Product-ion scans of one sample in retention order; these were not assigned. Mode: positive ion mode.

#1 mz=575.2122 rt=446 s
365.1378:100 261.1087:48 337.1054:38 338.0911:31 366.1333:20 366.1023:19 281.0489:11 262.1182:11 127.1188:10 539.2239:8 355.2432:8 366.2193:7 573.3031:7 358.2192:6 233.0853:5 337.3663:3 336.7131:3 573.4489:2

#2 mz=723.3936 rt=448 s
337.1036:100 409.2928:25 338.1098:18 339.1163:8 410.3106:7 337.0117:4 409.2329:4 145.0567:3 337.9031:3 249.0867:3 333.1037:3 338.0501:3 408.2899:2 411.3046:2 448.1420:2

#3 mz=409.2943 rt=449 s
407.2837:100 407.3506:78 185.0372:77 407.2686:74 287.0237:64 367.1630:56 407.0756:56 217.0557:44 236.9865:44 297.1479:28 183.0675:23

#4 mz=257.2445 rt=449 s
167.0595:100 231.9708:72 157.0872:68 83.0860:63 137.1021:63 90.0606:60 167.1451:55

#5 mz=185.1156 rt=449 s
185.1145:100 170.0609:16 181.1018:10 114.9514:6 122.0576:5

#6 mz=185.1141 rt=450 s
185.1153:100 161.9394:15 168.1113:14

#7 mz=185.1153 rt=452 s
185.1121:100 132.9662:21 117.9716:12

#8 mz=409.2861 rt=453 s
407.2715:100 358.2393:65 318.1788:60 371.1663:55 283.1382:47 382.9120:47 295.1230:42 321.2164:42 340.2176:40 407.3279:32 297.1477:22 221.9018:17

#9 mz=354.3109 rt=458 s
331.2841:100 313.2800:28 135.0881:19 95.0149:18 300.2392:17 340.2217:17 97.0475:17 131.0546:14 131.0838:14 253.2760:14 153.1692:13 233.0617:13 321.3088:13 348.1000:13 349.3100:13 233.0908:12 331.2517:12 332.3191:12 332.2592:12 333.2916:11 352.3555:9 311.0598:9 314.2621:8 352.2061:8 80.9386:4

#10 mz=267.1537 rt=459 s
267.1549:100 119.0871:26 179.0715:24 244.0812:12 249.1486:12

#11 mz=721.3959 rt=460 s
337.1048:100 407.2747:24 338.1039:23 408.2831:6 337.0237:5 339.1162:3 365.1386:2

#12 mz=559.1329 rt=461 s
225.0428:100 305.0992:73 337.0964:68 557.3077:68 225.0100:65 194.1019:64 557.0391:62 319.2032:61 216.9718:60 373.0954:58 245.1376:55 301.0607:55 557.3659:52 247.0954:50 352.8590:45 355.0714:44 489.2609:44 424.1366:39 213.0769:35 207.2048:30 481.9273:29 512.9363:25 547.3546:13

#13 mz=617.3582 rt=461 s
233.0780:100 408.2795:78 407.2760:73 233.0432:36 365.1080:34 407.2368:28 565.3273:28 339.2167:24 230.1468:23 337.0654:22 337.0191:21 373.0550:21 285.2705:17 557.2992:17 415.0767:17 359.1475:17 391.0308:17 409.2840:15 337.1052:12 487.1906:11 615.4587:9 233.0135:9 338.1108:8 405.2307:6 408.2005:5

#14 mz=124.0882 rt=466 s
124.0885:100 123.0933:24 123.9595:10

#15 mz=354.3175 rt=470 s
331.3011:100 354.3196:81 313.2927:22 332.3180:17 332.3008:15 117.0763:11 333.2926:11 141.1700:10 305.1029:9 309.9800:9 79.0193:8 97.1029:8 113.0307:8 149.0991:8 127.0958:7 313.7245:7 131.0850:7 143.0610:6 195.1377:6 230.1396:6 277.2212:6 349.3147:6 314.2631:6 349.2365:6 147.0888:6 253.2600:5 314.2850:5 217.0835:4

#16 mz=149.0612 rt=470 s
149.0615:100 105.0345:56 104.9922:26

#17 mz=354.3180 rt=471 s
354.3195:100 331.2957:80 313.2900:16 147.0828:15 332.3145:13 253.2849:13 97.0990:12 349.3084:12 331.1675:9 222.0415:9 349.2747:9 331.1351:8 350.2841:8 352.2639:8 182.1302:7 119.0717:7 331.2195:7 270.9462:6 350.3140:6 131.0881:6 139.1209:5 111.0589:5 117.0582:5 327.3023:4 333.3088:4 313.2501:4 248.0031:3 316.7892:2

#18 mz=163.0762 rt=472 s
163.0748:100 105.0343:23

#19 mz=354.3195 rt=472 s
354.3192:100 331.3091:98 331.2691:41 314.2979:27 313.2892:20 332.3046:18 349.3191:17 131.0705:16 113.1312:14 161.0875:14 250.2534:12 97.1076:10 112.9921:10 171.9824:10 265.2162:10 311.2863:10 321.1523:10 330.9573:10 121.0492:10 289.2683:10 331.1536:10 352.1487:9 226.9406:8 333.3131:7 174.9812:7 183.9103:7 332.2325:6 340.3136:6

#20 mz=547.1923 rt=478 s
337.1022:100 338.1100:27 233.0787:14 317.1173:9 111.1126:8 222.9660:8 227.9061:7 331.2919:7 338.0360:7 192.9870:6 405.2469:6 267.1646:5 323.1464:5 479.1780:5 293.2206:4 544.4478:4 526.2056:4 507.9954:4 429.3345:3 333.2830:2

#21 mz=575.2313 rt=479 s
365.1229:100 337.1051:98 261.1127:46 366.1364:31 263.0885:17 191.0347:13 403.9768:13 471.9763:13 233.0728:13 458.9558:11 330.0820:11 437.3236:11 362.2987:9 457.0119:8 367.1032:7 509.2310:7 247.1390:6 365.4222:5 509.0831:5 337.7069:3 260.1234:3

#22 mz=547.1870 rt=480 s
337.1050:100 337.0541:19 233.0659:13 338.1024:12 337.1866:6 234.0572:6 305.1393:5 537.2583:5 207.1206:5 220.1115:4 336.9950:4 539.5126:4 193.0127:4 398.0347:4 331.2770:4 338.0703:4 515.3918:4 366.1386:3 357.1111:3 339.1115:3 337.8476:3 338.3486:2 209.8779:2 511.7917:2

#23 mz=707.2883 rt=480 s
365.1285:100 366.1453:38 337.1013:19 337.0548:9 365.0479:8 233.1871:6 238.0223:5 337.0055:5 349.1340:5 595.9901:5 522.4046:4 226.9359:4 366.7220:4 411.0931:4 362.9225:3 367.1654:3 362.7217:3 471.3881:3 393.3149:3 690.4808:3 638.2949:3 395.0496:3 538.7734:3 507.9174:2 569.3664:2 199.7918:2 367.1257:2 406.7258:2

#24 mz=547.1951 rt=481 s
337.1081:100 233.0770:33 338.1142:31 307.1400:7 476.1097:7 338.0767:6 233.1213:6 544.4376:6 337.0362:6 220.0811:6 143.8822:6 234.0773:6 545.4225:5 114.1394:5 181.9997:5 305.1517:5 234.0976:5 305.1157:5 337.1950:5 431.8458:5 324.1577:4 270.2507:4 331.2983:4 410.8970:4 515.2188:4 366.3121:3 545.3383:3 179.1489:3

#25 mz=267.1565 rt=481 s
267.1544:100 231.1051:22 129.0521:19

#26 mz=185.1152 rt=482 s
185.1131:100 161.9651:12 163.9496:5 180.8984:3

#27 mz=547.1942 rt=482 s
337.1092:100 338.1068:18 233.0850:13 337.0250:12 337.0482:7 243.0087:6 193.0110:6 324.0314:6 339.0986:6 137.0432:5 180.1351:5 233.0195:5 247.1323:5 315.8816:5 252.8651:4 391.9350:4 431.9595:4 334.8943:3 305.1514:3 531.2712:3

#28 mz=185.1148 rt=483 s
185.1154:100 161.9782:11 116.1072:11 179.9769:10

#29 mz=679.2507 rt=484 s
365.1369:100 337.1059:49 366.1387:25 338.1136:11 367.1530:7 383.1283:3 353.2714:2 365.8727:2

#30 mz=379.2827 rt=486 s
281.1761:100 282.1746:57 198.9932:50 377.2907:50 233.0737:45 355.1641:42 267.1636:37 330.9276:36 355.1842:33 281.3357:18

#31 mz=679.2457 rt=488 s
365.1328:100 337.1021:61 366.1398:30 338.1107:13 365.0176:5 365.0456:5 367.1133:4 339.1135:4 367.1467:3 336.9609:3 366.0405:2

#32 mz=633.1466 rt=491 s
633.1542:100 359.0627:11 371.1016:11 223.0677:10 355.0751:10 365.1382:10 372.0839:8 358.0727:7 367.1466:7 285.0519:7 450.0886:7 293.1320:7 299.0592:6 180.9991:6 373.2590:6 127.1152:6 317.2070:6 631.3710:6 262.0813:6 360.9290:5 187.0528:5 373.0713:5 242.7571:5 398.9746:5 444.6961:5 619.0591:5 168.0541:5 301.0526:5

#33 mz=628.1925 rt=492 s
371.0966:100 223.0601:47 355.0642:45 299.0580:27 359.0124:23 286.0027:19 372.1076:17 284.9962:13 357.0697:13 373.1053:11 445.1009:10 445.0876:10 225.0469:10 358.0704:9 287.0059:9 429.0587:8 392.2914:8 300.0534:8 337.0547:8 391.3073:8 281.0392:8 356.0637:8 429.0903:7 446.1216:7 579.1008:7 155.0210:7 284.0407:7 301.0359:7

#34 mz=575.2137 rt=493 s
337.1073:100 365.1343:82 366.1410:64 338.1085:32 261.1141:14 233.0661:13 506.3346:12 437.1549:11 573.3596:11 272.0012:10 291.2332:10 337.0275:10 439.9284:10 262.1191:9 366.0505:9 485.0851:9 261.0854:9 507.3665:8 320.8450:8 572.3999:6 365.0228:6 401.3877:3

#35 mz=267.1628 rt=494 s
267.1588:100 265.1427:21 250.1294:13 214.9970:7

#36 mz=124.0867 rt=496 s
124.0877:100 123.0776:16

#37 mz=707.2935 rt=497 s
337.1028:100 365.1355:32 338.1073:24 337.0676:23 366.1421:7 393.3058:5 338.0372:4 339.1078:3 393.2618:3

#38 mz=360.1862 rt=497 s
163.0764:100 164.0809:35 239.0699:25 343.1142:24 258.8669:20 314.6638:5

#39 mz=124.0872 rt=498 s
124.0876:100 82.1309:15

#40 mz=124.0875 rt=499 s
124.0868:100 124.0577:21

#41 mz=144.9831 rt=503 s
121.9675:100 103.9464:13 122.9640:13

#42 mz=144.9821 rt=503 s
144.9810:100 121.9691:78 123.9399:12 105.9497:8 103.9596:5 123.0799:4

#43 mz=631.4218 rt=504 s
261.1113:100 394.3052:30 262.1082:26 393.2767:18 195.1358:16 260.0496:11 193.1361:9 337.0780:9 293.0310:9 263.1102:8 394.2357:8 629.6093:8 261.0147:8 283.2607:8 365.1481:7 395.3029:7 337.1086:7 349.2105:7 263.1325:6 423.2749:6 90.0295:6 265.1428:5 287.0734:5 337.0543:5 235.2813:4 266.7473:4 397.3211:4 393.3173:3

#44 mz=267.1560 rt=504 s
267.1591:100 182.0174:12

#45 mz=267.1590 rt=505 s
267.1607:100 254.0249:10

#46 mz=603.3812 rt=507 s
233.0755:100 393.2817:13 601.4286:10 365.0989:9 234.0739:8 337.1061:6 261.1172:6 365.1382:6 394.2958:5 149.1349:5 367.1944:5 236.1241:5 234.0954:4 252.8577:4 601.2377:4 232.9777:4 256.1681:4 366.1541:4 435.1509:4 437.1555:4 243.0894:3 307.2258:3 395.2988:3 561.3914:3 365.0703:3 497.3786:3 235.0735:3 262.1217:3

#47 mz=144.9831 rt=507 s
144.9801:100 121.9673:82 123.9647:32

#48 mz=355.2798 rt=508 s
355.2849:100 185.1491:12 331.3106:12 332.3127:11 332.3423:9 331.0453:8 227.0164:7 313.3002:7 218.9230:6 329.3408:6

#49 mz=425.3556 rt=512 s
425.3612:100 180.9878:13 177.1600:9 181.1797:7 349.1820:6 195.0583:6 405.3881:6 170.1548:5 261.1043:5 366.1129:5 222.8636:5 365.1178:5 365.1465:4 373.2046:3 208.8766:1

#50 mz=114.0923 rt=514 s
114.0955:100 113.9874:25 113.0690:18

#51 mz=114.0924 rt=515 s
114.0905:100 114.0669:22 114.0312:5 114.3009:5

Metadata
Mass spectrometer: maXis
Sample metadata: method: reverse phase C18, positive ESI, maXis II; run type: blank
Title: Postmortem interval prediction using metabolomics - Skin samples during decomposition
